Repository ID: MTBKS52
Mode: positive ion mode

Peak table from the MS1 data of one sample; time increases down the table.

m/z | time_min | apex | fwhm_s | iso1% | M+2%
111.033 | 2.66 | 1.4e1 | 5 | - | -
117.936 | 2.66 | 6.1e0 | 4 | - | -
130.974 | 2.67 | 4.6e1 | 5 | - | -
123.048 | 2.67 | 2.9e1 | 3 | - | -
110.020 | 2.68 | 8.1e0 | 4 | - | -
422.173 | 2.69 | 6.3e1 | 6 | - | -
221.132 | 2.71 | 9.4e1 | 4 | - | -
424.170 | 2.71 | 7.1e0 | 3 | - | -
173.136 | 2.71 | 4.2e1 | 3 | - | -
102.092 | 2.71 | 9.1e0 | 3 | - | -
319.134 | 2.73 | 1.2e1 | 5 | - | -
115.959 | 2.73 | 1.1e1 | 4 | - | -
116.072 | 2.73 | 8.1e0 | 8 | - | -
100.513 | 2.73 | 7.3e0 | 5 | - | -
128.959 | 2.74 | 3.7e1 | 8 | - | -
179.073 | 2.75 | 6.1e0 | 4 | - | -
114.972 | 2.76 | 1.1e1 | 6 | - | -
149.952 | 2.76 | 4.4e0 | 4 | - | -
308.098 | 2.77 | 1.1e2 | 5 | - | -
231.971 | 2.77 | 1.7e1 | 4 | - | -
100.507 | 2.77 | 9.1e0 | 5 | - | -
140.986 | 2.77 | 5.1e0 | 4 | - | -
145.057 | 2.77 | 4.1e0 | 4 | - | -
158.081 | 2.79 | 1.3e1 | 4 | - | -
155.011 | 2.81 | 1.9e1 | 3 | - | -
169.977 | 2.81 | 6.1e0 | 5 | - | -
259.049 | 2.84 | 8.6e1 | 5 | - | -
254.092 | 2.84 | 2.8e1 | 4 | - | -
438.205 | 2.84 | 3.0e0 | 4 | - | -
141.963 | 2.85 | 3.8e1 | 8 | - | -
137.062 | 2.85 | 1.2e1 | 5 | - | -
112.955 | 2.85 | 7.1e0 | 3 | - | -
101.043 | 2.85 | 6.1e0 | 4 | - | -
189.128 | 2.86 | 4.4e1 | 2 | - | -
102.086 | 2.86 | 5.1e0 | 6 | - | -
180.100 | 2.86 | 4.8e0 | 6 | - | -
158.964 | 2.88 | 8.0e1 | 9 | - | -
111.993 | 2.88 | 8.1e0 | 3 | - | -
116.080 | 2.88 | 7.1e0 | 4 | - | -
229.156 | 2.91 | 3.8e1 | 7 | - | -
114.965 | 2.91 | 1.1e1 | 5 | - | -
307.118 | 2.91 | 7.1e0 | 4 | - | -
243.139 | 2.92 | 8.3e1 | 2 | - | -
335.124 | 2.92 | 6.6e1 | 4 | - | -
111.027 | 2.93 | 2.1e1 | 5 | - | -
102.095 | 2.94 | 6.1e0 | 5 | - | -
112.017 | 2.95 | 9.3e0 | 6 | - | -
139.018 | 2.95 | 7.1e0 | 5 | - | -
113.967 | 2.96 | 5.4e1 | 31 | - | -
189.066 | 2.97 | 3.1e1 | 4 | - | -
130.969 | 2.98 | 4.5e1 | 4 | - | -
111.978 | 2.99 | 1.8e1 | 4 | - | -
114.975 | 2.99 | 1.2e1 | 7 | - | -
141.965 | 3.00 | 4.1e1 | 7 | - | -
114.074 | 3.00 | 1.6e1 | 10 | - | -
156.986 | 3.00 | 5.5e0 | 9 | - | -
400.214 | 3.01 | 5.1e0 | 5 | - | -
589.200 | 3.03 | 3.0e0 | 2 | - | -
231.180 | 3.08 | 8.5e1 | 3 | - | -
169.997 | 3.08 | 1.6e1 | 4 | - | -
149.045 | 3.09 | 2.4e1 | 4 | - | -
158.006 | 3.09 | 6.8e0 | 4 | - | -
229.159 | 3.10 | 1.0e2 | 8 | - | -
112.959 | 3.10 | 1.0e1 | 6 | - | -
100.513 | 3.10 | 8.1e0 | 4 | - | -
103.036 | 3.10 | 7.1e0 | 3 | - | -
145.052 | 3.11 | 1.2e1 | 3 | - | -
129.051 | 3.11 | 5.9e0 | 5 | - | -
186.965 | 3.12 | 3.2e1 | 6 | - | -
394.149 | 3.12 | 1.2e1 | 4 | - | -
127.047 | 3.12 | 1.2e1 | 4 | - | -
375.177 | 3.12 | 1.0e1 | 4 | - | -
145.937 | 3.13 | 1.4e1 | 5 | - | -
130.971 | 3.14 | 4.9e1 | 6 | - | -
115.968 | 3.14 | 1.2e1 | 3 | - | -
537.751 | 3.15 | 3.0e0 | 4 | - | -
163.115 | 3.15 | 8.1e0 | 2 | - | -
887.282 | 3.16 | 1.1e1 | 7 | - | -
474.259 | 3.17 | 5.1e0 | 5 | - | -
461.290 | 3.17 | 5.1e0 | 6 | - | -
130.062 | 3.18 | 2.3e1 | 4 | - | -
130.069 | 3.19 | 1.4e1 | 4 | - | -
111.985 | 3.19 | 1.2e1 | 8 | - | -
130.971 | 3.21 | 4.6e1 | 21 | - | -
102.093 | 3.21 | 1.0e1 | 7 | - | -
442.179 | 3.21 | 7.1e0 | 4 | - | -
165.063 | 3.21 | 3.2e1 | 4 | - | -
114.970 | 3.21 | 1.3e1 | 6 | - | -
655.208 | 3.21 | 8.1e0 | 3 | - | -
326.211 | 3.21 | 6.1e0 | 4 | - | -
116.082 | 3.21 | 5.1e0 | 5 | - | -
158.969 | 3.22 | 8.8e1 | 7 | - | -
113.061 | 3.22 | 1.9e1 | 3 | - | -
177.063 | 3.22 | 1.6e1 | 3 | - | -
115.968 | 3.22 | 8.1e0 | 5 | - | -
354.087 | 3.23 | 1.1e1 | 3 | - | -
563.260 | 3.24 | 4.3e1 | 3 | - | -
319.139 | 3.25 | 5.1e0 | 4 | - | -
110.015 | 3.26 | 1.0e1 | 12 | - | -
190.089 | 3.26 | 8.6e0 | 3 | - | -
186.970 | 3.27 | 1.8e1 | 3 | - | -
439.136 | 3.28 | 9.1e0 | 5 | - | -
112.958 | 3.29 | 9.1e0 | 5 | - | -
111.974 | 3.29 | 7.5e0 | 4 | - | -
259.112 | 3.30 | 2.1e1 | 4 | - | -
403.218 | 3.31 | 6.3e0 | 3 | - | -
141.962 | 3.32 | 4.7e1 | 15 | - | -
171.073 | 3.32 | 5.4e1 | 3 | - | -
172.000 | 3.32 | 7.7e0 | 7 | - | -
129.040 | 3.34 | 5.4e0 | 5 | - | -
524.751 | 3.36 | 3.4e1 | 4 | - | -
111.021 | 3.37 | 2.0e1 | 3 | - | -
114.082 | 3.37 | 2.7e1 | 5 | - | -
599.214 | 3.39 | 2.7e1 | 4 | - | -
361.134 | 3.39 | 1.9e1 | 5 | - | -
186.966 | 3.40 | 2.6e1 | 7 | - | -
113.967 | 3.42 | 5.5e1 | 33 | - | -
261.112 | 3.42 | 6.1e0 | 4 | - | -
102.097 | 3.42 | 1.0e1 | 4 | - | -
193.094 | 3.43 | 2.9e1 | 3 | - | -
159.966 | 3.43 | 1.1e1 | 7 | - | -
265.163 | 3.44 | 1.5e1 | 6 | - | -
182.975 | 3.46 | 8.5e0 | 3 | - | -
430.294 | 3.46 | 5.1e0 | 4 | - | -
792.260 | 3.47 | 3.0e0 | 5 | - | -
158.967 | 3.48 | 1.0e2 | 11 | - | -
114.988 | 3.49 | 7.1e0 | 6 | - | -
158.967 | 3.52 | 8.6e1 | 11 | - | -
130.067 | 3.53 | 4.1e0 | 4 | - | -
114.969 | 3.53 | 1.2e1 | 5 | - | -
149.954 | 3.53 | 5.1e0 | 4 | - | -
342.181 | 3.54 | 4.5e1 | 3 | - | -
128.951 | 3.56 | 3.6e1 | 6 | - | -
147.051 | 3.57 | 1.4e1 | 3 | - | -
436.189 | 3.58 | 8.2e1 | 3 | - | -
579.141 | 3.59 | 1.1e2 | 4 | - | -
1214.214 | 3.59 | 6.9e1 | 3 | - | -
614.165 | 3.59 | 4.4e1 | 4 | - | -
582.485 | 3.59 | 2.4e1 | 4 | - | -
608.622 | 3.60 | 5.1e1 | 4 | - | -
680.073 | 3.60 | 4.4e1 | 2 | - | -
582.559 | 3.60 | 2.6e1 | 3 | - | -
130.157 | 3.61 | 2.3e1 | 2 | - | -
436.181 | 3.62 | 8.5e1 | 5 | - | -
139.985 | 3.62 | 6.1e0 | 3 | - | -
693.096 | 3.63 | 1.0e2 | 5 | - | -
141.970 | 3.64 | 4.3e1 | 3 | - | -
186.957 | 3.64 | 2.2e1 | 5 | - | -
467.123 | 3.64 | 1.1e2 | 4 | - | -
111.020 | 3.64 | 2.9e1 | 4 | - | -
728.213 | 3.65 | 2.2e1 | 3 | - | -
455.136 | 3.65 | 5.1e0 | 3 | - | -
128.955 | 3.66 | 4.4e1 | 5 | - | -
130.973 | 3.68 | 5.9e1 | 9 | - | -
185.132 | 3.68 | 5.5e0 | 5 | - | -
110.021 | 3.69 | 8.7e0 | 4 | - | -
128.970 | 3.70 | 2.4e1 | 4 | - | -
406.175 | 3.71 | 9.3e1 | 4 | - | -
113.968 | 3.71 | 6.1e1 | 8 | - | -
259.131 | 3.71 | 9.7e0 | 5 | - | -
158.966 | 3.72 | 1.0e2 | 13 | - | -
114.974 | 3.73 | 1.2e1 | 5 | - | -
141.961 | 3.75 | 4.3e1 | 4 | - | -
130.970 | 3.77 | 4.8e1 | 6 | - | -
110.015 | 3.77 | 8.1e0 | 13 | - | -
1214.234 | 3.80 | 7.9e1 | 6 | 107 | -
564.153 | 3.80 | 5.9e1 | 3 | 43 | -
681.091 | 3.80 | 5.4e1 | 3 | - | -
186.955 | 3.80 | 2.0e1 | 6 | - | -
586.361 | 3.80 | 1.8e1 | 5 | - | -
586.161 | 3.81 | 1.8e1 | 5 | - | -
350.161 | 3.82 | 1.2e1 | 4 | - | -
933.276 | 3.84 | 4.4e1 | 4 | - | -
113.969 | 3.84 | 4.2e1 | 4 | - | -
598.158 | 3.84 | 2.1e1 | 4 | - | -
544.308 | 3.84 | 6.1e0 | 5 | - | -
634.073 | 3.85 | 8.3e1 | 5 | - | -
635.073 | 3.85 | 7.7e1 | 4 | - | -
607.611 | 3.85 | 6.1e1 | 5 | - | -
584.740 | 3.86 | 3.3e1 | 4 | - | -
600.117 | 3.87 | 4.2e1 | 3 | - | -
570.878 | 3.87 | 9.9e0 | 4 | - | -
618.077 | 3.88 | 3.7e1 | 2 | - | -
723.105 | 3.91 | 1.1e2 | 2 | - | -
233.086 | 3.91 | 8.3e1 | 3 | - | -
773.241 | 3.92 | 1.4e1 | 4 | - | -
641.126 | 3.92 | 1.3e1 | 4 | - | -
630.138 | 3.92 | 2.1e1 | 5 | - | -
515.150 | 3.93 | 1.2e2 | 3 | - | -
110.022 | 3.93 | 7.1e0 | 4 | - | -
141.965 | 3.96 | 4.2e1 | 8 | - | -
177.059 | 3.97 | 2.1e1 | 4 | - | -
582.167 | 3.98 | 7.3e1 | 4 | - | -
113.968 | 3.98 | 4.3e1 | 7 | - | -
474.274 | 3.98 | 9.1e0 | 4 | - | -
599.173 | 3.99 | 8.4e0 | 4 | - | -
552.314 | 3.99 | 6.1e0 | 5 | - | -
622.226 | 4.00 | 8.6e0 | 4 | - | -
227.176 | 4.01 | 2.4e1 | 3 | - | -
111.981 | 4.02 | 1.1e1 | 5 | - | -
169.985 | 4.03 | 1.0e1 | 3 | - | -
117.939 | 4.04 | 7.1e0 | 4 | - | -
956.142 | 4.05 | 8.2e1 | 3 | - | -
433.121 | 4.06 | 8.5e1 | 4 | - | -
143.119 | 4.06 | 5.7e0 | 3 | - | -
1408.183 | 4.08 | 7.5e1 | 2 | - | -
679.161 | 4.08 | 3.0e1 | 4 | - | -
788.237 | 4.08 | 5.7e1 | 3 | - | -
610.265 | 4.09 | 8.2e1 | 4 | - | -
169.053 | 4.11 | 2.4e1 | 4 | - | -
401.166 | 4.11 | 1.9e1 | 4 | - | -
111.987 | 4.11 | 1.4e1 | 3 | - | -
151.043 | 4.12 | 1.1e2 | 3 | - | -
113.969 | 4.13 | 3.2e1 | 5 | - | -
159.107 | 4.14 | 4.9e1 | 4 | - | -
115.968 | 4.14 | 9.1e0 | 4 | - | -
1182.251 | 4.15 | 1.1e2 | 4 | - | -
610.278 | 4.15 | 7.4e1 | 9 | - | -
303.149 | 4.17 | 6.8e1 | 2 | - | -
588.137 | 4.17 | 3.8e1 | 3 | - | -
666.088 | 4.17 | 1.6e1 | 5 | - | -
158.964 | 4.19 | 6.7e1 | 4 | - | -
721.159 | 4.19 | 2.1e1 | 4 | - | -
613.141 | 4.19 | 9.1e0 | 3 | - | -
581.175 | 4.20 | 2.1e1 | 6 | - | -
110.021 | 4.22 | 9.7e0 | 7 | - | -
361.153 | 4.23 | 2.4e1 | 4 | - | -
361.205 | 4.25 | 6.1e0 | 5 | - | -
946.144 | 4.26 | 2.0e1 | 3 | - | -
595.752 | 4.28 | 9.3e1 | 4 | - | -
633.139 | 4.30 | 5.4e1 | 6 | - | -
530.052 | 4.30 | 1.2e1 | 5 | - | -
111.021 | 4.31 | 3.0e1 | 6 | - | -
141.964 | 4.34 | 4.3e1 | 16 | - | -
113.964 | 4.35 | 5.6e1 | 5 | - | -
114.969 | 4.35 | 1.1e1 | 5 | - | -
186.957 | 4.36 | 3.5e1 | 5 | - | -
112.965 | 4.36 | 1.1e1 | 4 | - | -
819.219 | 4.41 | 9.8e1 | 4 | - | -
785.186 | 4.41 | 4.1e1 | 4 | - | -
1272.355 | 4.41 | 4.6e1 | 3 | - | -
663.136 | 4.42 | 4.5e1 | 5 | - | -
177.062 | 4.42 | 1.6e1 | 4 | - | -
518.209 | 4.43 | 2.2e1 | 4 | - | -
1105.141 | 4.44 | 1.2e1 | 4 | - | -
496.225 | 4.47 | 1.1e2 | 5 | - | -
737.107 | 4.47 | 7.3e1 | 5 | - | -
169.983 | 4.47 | 1.5e1 | 3 | - | -
100.508 | 4.47 | 1.0e1 | 8 | - | -
158.967 | 4.47 | 1.0e2 | 14 | - | -
155.039 | 4.48 | 2.9e1 | 4 | - | -
577.168 | 4.49 | 4.2e1 | 5 | - | -
114.978 | 4.49 | 8.9e0 | 4 | - | -
113.967 | 4.50 | 5.3e1 | 15 | - | -
115.965 | 4.52 | 1.5e1 | 4 | - | -
578.160 | 4.53 | 1.3e1 | 3 | - | -
480.232 | 4.54 | 6.1e1 | 3 | - | -
110.023 | 4.55 | 1.3e1 | 4 | - | -
141.962 | 4.57 | 4.3e1 | 4 | - | -
788.228 | 4.58 | 9.8e1 | 5 | - | -
128.954 | 4.58 | 4.4e1 | 10 | - | -
158.969 | 4.60 | 9.8e1 | 13 | - | -
653.178 | 4.62 | 1.3e1 | 5 | - | -
139.980 | 4.62 | 1.0e1 | 4 | - | -
581.172 | 4.63 | 5.4e1 | 3 | - | -
340.090 | 4.63 | 1.1e2 | 3 | - | -
577.161 | 4.64 | 6.2e1 | 4 | 47 | -
358.148 | 4.65 | 1.1e2 | 3 | - | -
235.178 | 4.65 | 1.2e1 | 6 | - | -
520.194 | 4.66 | 1.1e2 | 4 | - | -
567.215 | 4.66 | 7.8e0 | 5 | - | -
609.184 | 4.67 | 8.6e1 | 4 | - | -
625.185 | 4.67 | 8.1e1 | 5 | - | -
468.238 | 4.67 | 4.7e1 | 4 | - | -
111.985 | 4.67 | 1.2e1 | 4 | - | -
165.061 | 4.68 | 7.8e1 | 2 | - | -
141.965 | 4.71 | 4.3e1 | 7 | - | -
100.504 | 4.72 | 5.1e0 | 4 | - | -
111.020 | 4.73 | 4.7e1 | 19 | - | -
128.957 | 4.74 | 4.9e1 | 10 | - | -
596.165 | 4.74 | 3.8e1 | 7 | - | -
145.932 | 4.77 | 8.8e0 | 5 | - | -
577.169 | 4.78 | 8.4e1 | 7 | - | -
113.966 | 4.79 | 5.7e1 | 7 | - | -
447.229 | 4.79 | 6.8e1 | 4 | - | -
707.223 | 4.79 | 4.5e1 | 5 | - | -
463.124 | 4.79 | 3.0e1 | 3 | - | -
110.018 | 4.79 | 1.6e1 | 5 | - | -
186.960 | 4.80 | 3.6e1 | 8 | - | -
802.696 | 4.83 | 5.4e1 | 3 | - | -
624.289 | 4.83 | 4.4e1 | 9 | - | -
334.995 | 4.83 | 2.0e1 | 3 | - | -
933.322 | 4.83 | 1.4e1 | 4 | - | -
823.229 | 4.84 | 1.0e2 | 3 | - | -
855.148 | 4.84 | 7.1e1 | 3 | - | -
177.061 | 4.85 | 9.6e1 | 5 | - | -
1511.389 | 4.85 | 7.1e1 | 4 | - | -
195.074 | 4.85 | 1.9e1 | 4 | - | -
333.095 | 4.86 | 5.8e1 | 4 | - | -
211.143 | 4.86 | 3.1e1 | 4 | - | -
433.130 | 4.86 | 2.5e1 | 7 | - | -
479.126 | 4.86 | 1.6e1 | 6 | - | -
1594.330 | 4.87 | 9.4e1 | 5 | - | -
1543.411 | 4.87 | 6.2e1 | 3 | - | -
809.167 | 4.87 | 4.0e1 | 5 | - | -
776.835 | 4.87 | 3.0e1 | 5 | - | -
790.196 | 4.87 | 2.0e1 | 5 | - | -
770.802 | 4.88 | 4.4e1 | 5 | - | -
413.074 | 4.88 | 4.2e1 | 6 | - | -
777.899 | 4.88 | 2.2e1 | 4 | - | -
649.099 | 4.89 | 4.5e1 | 3 | - | -
648.082 | 4.89 | 3.7e1 | 5 | - | -
509.127 | 4.90 | 9.0e1 | 4 | - | -
158.968 | 4.92 | 1.1e2 | 18 | - | -
595.172 | 4.93 | 9.9e1 | 4 | - | -
577.173 | 4.93 | 6.6e1 | 4 | - | -
393.217 | 4.93 | 1.6e1 | 4 | - | -
110.022 | 4.95 | 1.4e1 | 9 | - | -
102.095 | 4.95 | 6.1e0 | 5 | - | -
182.199 | 4.96 | 5.9e1 | 3 | - | -
128.953 | 4.97 | 4.6e1 | 5 | - | -
273.177 | 4.98 | 2.9e1 | 3 | - | -
140.002 | 4.98 | 9.1e0 | 6 | - | -
773.239 | 5.01 | 2.4e1 | 5 | - | -
100.508 | 5.01 | 1.1e1 | 4 | - | -
515.199 | 5.01 | 5.2e1 | 3 | - | -
112.962 | 5.01 | 9.6e0 | 5 | - | -
438.113 | 5.02 | 7.0e1 | 3 | - | -
141.968 | 5.02 | 4.6e1 | 14 | - | -
209.164 | 5.02 | 4.3e1 | 3 | - | -
111.023 | 5.04 | 4.5e1 | 3 | - | -
701.169 | 5.04 | 3.5e1 | 4 | - | -
110.019 | 5.07 | 1.3e1 | 4 | - | -
378.235 | 5.07 | 1.0e1 | 4 | - | -
376.223 | 5.07 | 8.6e0 | 4 | - | -
111.020 | 5.08 | 5.5e1 | 5 | - | -
130.969 | 5.08 | 5.1e1 | 4 | - | -
817.231 | 5.09 | 1.6e1 | 4 | - | -
358.274 | 5.10 | 3.4e1 | 3 | - | -
478.114 | 5.10 | 3.3e1 | 5 | - | -
448.199 | 5.11 | 3.6e1 | 2 | - | -
763.204 | 5.12 | 4.7e1 | 3 | - | -
177.065 | 5.12 | 2.7e1 | 5 | - | -
154.992 | 5.12 | 1.6e1 | 4 | - | -
624.150 | 5.12 | 1.5e1 | 4 | - | -
594.280 | 5.12 | 6.2e1 | 7 | - | -
186.961 | 5.12 | 3.4e1 | 8 | - | -
112.021 | 5.13 | 2.1e1 | 13 | - | -
111.985 | 5.13 | 1.7e1 | 4 | - | -
139.032 | 5.13 | 9.1e0 | 3 | - | -
789.226 | 5.14 | 2.3e1 | 4 | - | -
115.969 | 5.14 | 1.8e1 | 6 | - | -
519.238 | 5.15 | 3.2e1 | 4 | - | -
639.213 | 5.16 | 6.9e1 | 7 | - | -
113.968 | 5.18 | 7.3e1 | 45 | - | -
799.175 | 5.18 | 7.0e1 | 4 | - | -
655.195 | 5.18 | 5.2e1 | 5 | - | -
158.968 | 5.20 | 1.2e2 | 17 | - | -
743.239 | 5.21 | 3.3e1 | 5 | - | -
123.047 | 5.24 | 2.7e1 | 3 | - | -
534.261 | 5.28 | 2.7e1 | 3 | - | -
522.259 | 5.29 | 9.5e1 | 5 | - | -
588.094 | 5.29 | 8.9e1 | 4 | - | -
1007.264 | 5.29 | 5.2e1 | 4 | - | -
955.277 | 5.31 | 8.8e1 | 3 | - | -
1033.256 | 5.31 | 1.6e1 | 4 | - | -
469.042 | 5.32 | 3.6e1 | 5 | - | -
805.241 | 5.32 | 1.4e1 | 4 | - | -
877.228 | 5.33 | 1.4e1 | 4 | - | -
393.198 | 5.34 | 9.8e1 | 3 | - | -
191.150 | 5.34 | 1.1e2 | 4 | - | -
133.106 | 5.34 | 8.9e1 | 4 | - | -
845.222 | 5.34 | 7.9e1 | 2 | - | -
149.037 | 5.34 | 1.3e1 | 4 | - | -
191.146 | 5.35 | 9.9e1 | 4 | - | -
469.049 | 5.35 | 4.3e1 | 6 | - | -
595.156 | 5.35 | 1.9e1 | 4 | - | -
100.512 | 5.35 | 1.6e1 | 5 | - | -
141.964 | 5.36 | 4.9e1 | 5 | - | -
993.257 | 5.36 | 2.1e1 | 6 | - | -
859.172 | 5.37 | 2.3e1 | 6 | - | -
699.192 | 5.40 | 9.1e0 | 5 | - | -
169.981 | 5.42 | 1.7e1 | 5 | - | -
112.961 | 5.43 | 9.1e0 | 5 | - | -
158.966 | 5.45 | 1.2e2 | 11 | - | -
149.031 | 5.45 | 1.9e1 | 5 | - | -
762.286 | 5.45 | 1.1e1 | 5 | - | -
130.971 | 5.45 | 6.7e1 | 11 | - | -
401.164 | 5.50 | 3.0e1 | 5 | - | -
112.028 | 5.50 | 1.6e1 | 4 | - | -
172.001 | 5.50 | 1.5e1 | 6 | - | -
771.226 | 5.51 | 7.3e1 | 6 | - | -
963.280 | 5.51 | 4.2e1 | 2 | - | -
463.211 | 5.51 | 2.3e1 | 3 | - | -
746.211 | 5.51 | 6.0e1 | 4 | - | -
694.106 | 5.52 | 8.5e0 | 4 | - | -
139.025 | 5.54 | 1.0e1 | 4 | - | -
715.214 | 5.55 | 5.4e1 | 5 | - | -
802.240 | 5.55 | 4.9e1 | 4 | - | -
793.202 | 5.55 | 1.9e1 | 6 | - | -
